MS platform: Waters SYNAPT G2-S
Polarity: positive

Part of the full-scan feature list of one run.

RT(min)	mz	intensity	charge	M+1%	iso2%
10.83	145.096	8.4e2	-	-	-
10.85	305.304	1.5e3	-	-	-
10.85	128.622	1.3e3	-	-	-
10.87	302.243	1.5e3	-	-	-
10.87	435.207	6.4e2	-	-	-
10.95	179.128	1.2e3	2	28	-
10.95	726.827	7.2e2	2	46	-
10.99	375.223	8.3e2	1	28	-
10.99	805.865	7.6e2	2	95	-
11.01	130.123	8.4e2	-	-	-
11.02	359.160	6.3e2	-	-	-
11.05	712.378	2.2e3	2	55	-
11.05	605.275	1.6e3	2	78	-
11.05	611.182	5.5e2	-	-	-
11.10	762.219	5.2e2	1	35	-
11.12	687.205	5.2e2	-	-	-
11.14	755.340	9.8e2	2	66	-
11.14	484.275	5.6e2	-	-	-
11.15	369.249	1.4e3	1	25	-
11.15	242.641	1.3e3	2	16	-
11.19	284.331	9.9e2	-	-	-
11.19	268.299	9.2e2	1	29	-
11.19	834.245	7.0e2	-	-	-
11.21	240.268	1.6e3	-	-	-
11.21	659.223	6.6e2	-	-	-
11.21	176.148	5.1e2	-	-	-
11.24	279.092	5.4e2	-	-	-
11.26	687.199	6.2e2	-	-	-
11.34	459.198	1.1e3	-	-	-
11.34	557.218	7.4e2	-	-	-
11.34	206.045	5.9e2	-	-	-
11.34	210.112	5.6e2	-	-	-
11.35	458.471	1.7e3	1	40	10
11.35	729.284	5.3e2	-	-	-
11.35	516.222	5.0e2	-	-	-
11.37	578.266	1.3e3	2	55	-
11.37	810.373	5.4e2	-	-	-
11.39	834.243	8.7e2	-	-	-
11.41	254.102	2.5e3	-	-	-
11.41	305.303	2.2e3	-	-	-
11.41	659.229	9.5e2	-	-	-
11.41	413.211	6.8e2	-	-	-
11.41	298.186	4.9e2	-	-	-
11.42	299.149	1.4e3	-	-	-
11.42	316.087	5.2e2	-	-	-
11.44	385.146	1.7e3	-	-	-
11.46	729.292	5.8e2	1	38	-
11.47	239.113	5.8e2	-	-	-
11.47	253.154	4.9e2	-	-	-
11.49	831.302	5.7e2	-	-	-
11.51	300.113	6.7e2	-	-	-
11.51	206.653	6.3e2	-	-	-
11.51	252.109	5.5e2	-	-	-
11.51	402.123	4.9e2	-	-	-
11.53	213.073	6.3e2	-	-	-
11.54	136.062	2.0e3	1	8	-
11.54	126.055	1.2e3	-	-	-
11.56	236.149	9.3e2	-	-	-
11.59	206.151	2.1e3	-	-	-
11.59	334.337	1.6e3	-	-	-
11.62	362.368	9.9e2	-	-	-
11.64	325.160	1.4e3	-	-	-
11.64	317.150	1.2e3	1	13	-
11.67	443.721	7.3e2	-	-	-
11.73	610.182	7.9e2	-	-	-
11.74	810.374	5.7e2	-	-	-
11.76	313.139	5.9e2	-	-	-
11.78	317.151	9.6e2	-	-	-
11.79	487.156	1.4e3	-	-	-
11.81	846.308	2.4e3	-	-	-
11.81	667.226	7.8e2	-	-	-
11.81	208.169	6.6e2	-	-	-
11.87	647.826	6.0e2	2	41	-
11.91	762.217	5.2e2	1	48	-
11.99	834.244	5.7e2	-	-	-
12.03	724.338	5.7e2	1	35	-
12.05	793.373	1.6e3	2	79	-
12.05	557.219	8.7e2	1	31	-
12.06	686.198	1.2e3	-	-	-
12.06	729.291	6.2e2	-	-	-
12.08	515.537	5.9e2	-	-	-
12.14	283.128	1.2e3	-	-	-
12.14	573.192	1.0e3	-	-	-
12.16	745.265	7.5e2	-	-	-
12.16	834.247	6.6e2	-	-	-
12.18	401.120	2.0e3	-	-	-
12.18	152.056	4.9e2	-	-	-
12.21	268.104	9.5e2	-	-	-
12.23	495.101	9.6e2	-	-	-
12.23	155.045	6.2e2	-	-	-
12.23	279.063	5.0e2	-	-	-
12.25	801.372	1.1e3	2	70	-
12.26	315.083	2.6e3	-	-	-
12.28	487.212	1.7e3	1	24	-
12.28	375.097	8.3e2	-	-	-
12.28	654.797	7.8e2	2	65	-
12.28	687.199	5.6e2	-	-	-
12.30	471.182	1.2e3	-	-	-
12.31	359.123	8.0e2	-	-	-
12.31	402.097	7.2e2	-	-	-
12.31	136.931	6.1e2	-	-	-
12.31	446.134	5.0e2	-	-	-
12.31	665.581	5.0e2	-	-	-
12.33	487.156	1.3e3	-	-	-
12.33	815.330	5.3e2	1	52	-
12.37	643.255	7.7e2	-	-	-
12.43	115.269	1.3e3	-	-	-
12.45	724.335	8.3e2	-	-	-
12.45	116.394	5.0e2	-	-	-
12.46	115.369	1.6e3	-	-	-
12.46	115.442	1.1e3	-	-	-
12.46	810.373	9.0e2	-	-	-
12.46	115.947	6.1e2	-	-	-
12.46	119.451	5.6e2	-	-	-
12.46	117.939	5.4e2	-	-	-
12.48	115.349	2.0e3	-	-	-
12.48	182.162	1.8e3	-	-	-
12.48	182.341	8.4e2	-	-	-
12.48	155.070	5.0e2	-	-	-
12.48	345.153	4.9e2	-	-	-
12.50	182.199	1.9e3	-	-	-
12.50	115.315	1.9e3	-	-	-
12.50	115.285	1.7e3	-	-	-
12.50	115.329	1.6e3	-	-	-
12.50	115.711	1.5e3	-	-	-
12.50	115.262	1.5e3	-	-	-
12.50	115.344	1.5e3	-	-	-
12.50	182.230	1.4e3	-	-	-
12.50	115.334	1.4e3	-	-	-
12.50	115.454	1.1e3	-	-	-
12.50	182.301	9.5e2	-	-	-
12.50	182.311	9.3e2	-	-	-
12.50	115.251	9.0e2	-	-	-
12.50	116.361	7.2e2	-	-	-
12.50	116.002	6.9e2	-	-	-
12.50	611.181	5.4e2	-	-	-
12.51	115.364	2.0e3	-	-	-
12.51	115.277	1.8e3	-	-	-
12.51	115.374	1.7e3	-	-	-
12.51	115.392	1.7e3	-	-	-
12.51	115.416	1.6e3	-	-	-
12.51	115.788	1.5e3	-	-	-
12.51	115.267	1.5e3	-	-	-
12.51	115.358	1.4e3	-	-	-
12.51	182.124	1.3e3	-	-	-
12.51	182.080	1.3e3	-	-	-
12.51	182.050	1.3e3	-	-	-
12.51	115.229	1.3e3	-	-	-
12.51	115.301	1.2e3	-	-	-
12.51	115.434	1.2e3	-	-	-
12.51	115.243	1.2e3	-	-	-
12.51	182.137	1.1e3	-	-	-
12.51	182.269	1.1e3	-	-	-
12.51	182.176	1.0e3	-	-	-
12.51	117.880	9.6e2	-	-	-
12.51	115.387	9.2e2	-	-	-
12.51	182.089	9.1e2	-	-	-
12.51	116.025	9.1e2	-	-	-
12.51	115.983	8.8e2	-	-	-
12.51	115.483	8.5e2	-	-	-
12.51	182.101	8.5e2	-	-	-
12.51	115.210	7.9e2	-	-	-
12.51	182.919	7.8e2	-	-	-
12.51	182.292	7.5e2	-	-	-
12.51	182.360	7.2e2	-	-	-
12.51	115.962	6.7e2	-	-	-
12.51	182.145	6.3e2	-	-	-
12.53	115.396	1.8e3	-	-	-
12.53	182.154	1.5e3	3	41	-
12.53	182.132	1.5e3	-	-	-
12.53	115.829	1.5e3	-	-	-
12.53	115.495	1.5e3	-	-	-
12.53	115.385	1.4e3	-	-	-
12.53	115.423	1.3e3	-	-	-
12.53	115.821	1.3e3	-	-	-
12.53	115.323	1.2e3	-	-	-
12.53	115.448	1.1e3	-	-	-
12.53	182.895	1.1e3	-	-	-
12.53	182.243	1.1e3	-	-	-
12.53	182.912	1.1e3	-	-	-
12.53	182.780	1.1e3	-	-	-
12.53	115.411	1.1e3	-	-	-
12.53	182.214	1.0e3	-	-	-
12.53	182.063	1.0e3	-	-	-
12.53	182.877	9.6e2	-	-	-
12.53	115.476	9.0e2	-	-	-
12.53	182.024	8.7e2	-	-	-
12.53	115.967	8.5e2	-	-	-
12.53	115.430	8.4e2	-	-	-
12.53	182.180	8.1e2	-	-	-
12.53	182.286	8.1e2	-	-	-
12.53	182.253	7.0e2	-	-	-
12.53	118.376	7.0e2	-	-	-
12.53	182.318	6.5e2	-	-	-
12.55	115.656	1.9e3	-	-	-
12.55	115.750	1.8e3	-	-	-
12.55	115.842	1.8e3	-	-	-
12.55	115.835	1.7e3	-	-	-
12.55	115.910	1.6e3	-	-	-
12.55	115.707	1.6e3	-	-	-
